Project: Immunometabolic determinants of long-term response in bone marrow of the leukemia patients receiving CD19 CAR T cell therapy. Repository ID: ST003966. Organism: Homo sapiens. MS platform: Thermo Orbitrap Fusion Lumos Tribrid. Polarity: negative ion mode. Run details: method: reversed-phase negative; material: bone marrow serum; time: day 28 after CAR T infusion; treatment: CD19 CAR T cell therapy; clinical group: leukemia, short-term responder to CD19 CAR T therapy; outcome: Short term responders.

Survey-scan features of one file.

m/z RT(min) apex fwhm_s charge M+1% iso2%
553.7221 0.04 1.2e6 2 - - -
562.7270 0.04 1.1e6 3 1 27 26
144.9432 0.04 1.0e6 7 - - -
599.7175 0.04 9.5e5 7 1 23 -
189.9317 0.04 7.2e5 9 1 14 -
105.9359 0.04 6.3e5 7 - - -
558.7160 0.04 6.0e5 3 - - -
145.9418 0.04 5.5e5 8 1 18 59
349.8669 0.04 5.0e5 5 1 13 -
699.6525 0.04 4.7e5 2 - - -
451.7914 0.04 3.8e5 9 - - -
194.9053 0.04 3.7e5 3 - - -
100.9535 0.04 3.4e5 4 - - -
780.5878 0.04 3.2e5 3 1 47 42
338.8402 0.04 2.9e5 4 - - -
817.5775 0.04 2.9e5 3 1 30 -
264.8738 0.04 2.8e5 2 - - -
560.7315 0.04 2.8e5 3 - - -
551.7264 0.04 2.3e5 2 - - -
270.8661 0.04 2.3e5 7 - - -
918.5098 0.04 2.2e5 1 - - -
484.7705 0.04 2.1e5 3 - - -
307.8663 0.04 2.0e5 3 - - -
123.9465 0.05 1.2e6 8 - - -
708.6580 0.05 7.3e5 3 1 29 39
414.8017 0.05 5.1e5 4 - - -
466.8169 0.05 4.7e5 4 - - -
472.7606 0.05 3.5e5 5 - - -
318.8676 0.05 3.5e5 12 - - -
415.8007 0.05 3.3e5 4 - - -
706.6614 0.05 2.3e5 3 - - -
561.7307 0.05 2.2e5 3 - - -
544.6906 0.05 2.0e5 4 - - -
707.6608 0.05 2.0e5 3 - - -
258.9158 0.06 5.2e5 12 - - -
320.8866 0.06 5.2e5 10 - - -
328.8277 0.06 4.6e5 7 - - -
342.8713 0.06 3.7e5 11 - - -
408.8233 0.06 3.3e5 7 - - -
464.7984 0.06 2.1e5 9 - - -
343.8703 0.07 3.2e5 12 - - -
146.9235 0.08 3.2e5 46 - - -
667.7051 0.08 2.6e5 8 - - -
348.8435 0.08 2.6e5 13 1 16 -
601.7180 0.08 2.4e5 10 - - -
362.7838 0.08 2.0e5 6 - - -
180.8997 0.09 1.1e6 15 - - -
346.8664 0.10 2.4e5 46 - - -
521.7738 0.11 5.9e5 12 1 17 -
455.7871 0.11 3.8e5 16 - - -
138.9069 0.11 2.7e5 12 - - -
607.7251 0.11 2.5e5 12 - - -
412.8545 0.11 2.0e5 17 - - -
656.7157 0.11 2.0e5 9 1 26 -
420.7901 0.12 2.3e5 14 - - -
466.7949 0.13 3.5e5 13 - - -
136.9098 0.13 7.0e5 15 - - -
305.8609 0.13 5.1e5 18 - - -
375.8434 0.13 4.3e5 21 - - -
290.8538 0.13 4.2e5 18 - - -
182.8967 0.13 3.8e5 13 - - -
494.7905 0.13 2.5e5 12 1 26 74
263.8660 0.13 2.3e5 18 - - -
385.8332 0.14 2.2e5 18 - - -
461.7947 0.16 5.1e5 18 1 25 -
170.8710 0.16 2.3e5 14 - - -
126.8811 0.16 2.1e5 14 - - -
132.8679 0.17 1.1e6 12 - - -
134.8654 0.17 1.0e6 9 - - -
136.8629 0.17 3.4e5 12 - - -
192.9288 0.17 3.3e5 49 - - -
297.8274 0.17 3.1e5 18 - - -
294.8307 0.17 2.0e5 17 1 33 -
498.7842 0.19 8.8e5 18 - - -
469.7814 0.26 3.7e5 33 - - -
285.9085 0.27 4.1e5 45 - - -
500.7837 0.27 2.9e5 36 1 23 -
159.8940 0.27 2.0e5 51 - - -
370.7915 0.27 2.0e5 21 - - -
180.9735 0.28 5.7e5 45 - - -
178.9779 0.28 4.6e5 42 - - -
163.9415 0.28 2.8e5 46 - - -
209.9268 0.29 4.6e5 46 - - -
407.7816 0.29 3.2e5 21 - - -
309.8567 0.30 4.3e5 42 - - -
162.8935 0.30 3.2e5 51 - - -
118.9269 0.30 3.0e5 12 - - -
190.8885 0.31 2.3e5 50 - - -
156.8949 0.31 2.0e5 51 - - -
239.9030 0.33 1.3e6 46 - - -
350.8585 0.33 2.7e5 40 - - -
233.9309 0.33 6.2e5 46 1 6 11
227.8945 0.33 5.5e5 41 - - -
197.9025 0.33 3.0e5 41 - - -
160.8928 0.33 2.2e5 51 - - -
157.8631 0.33 2.2e5 38 - - -
311.8336 0.33 2.0e5 37 - - -
206.9727 0.35 6.2e5 40 - - -
215.8685 0.40 8.7e5 36 - - -
217.8656 0.40 5.5e5 35 - - -
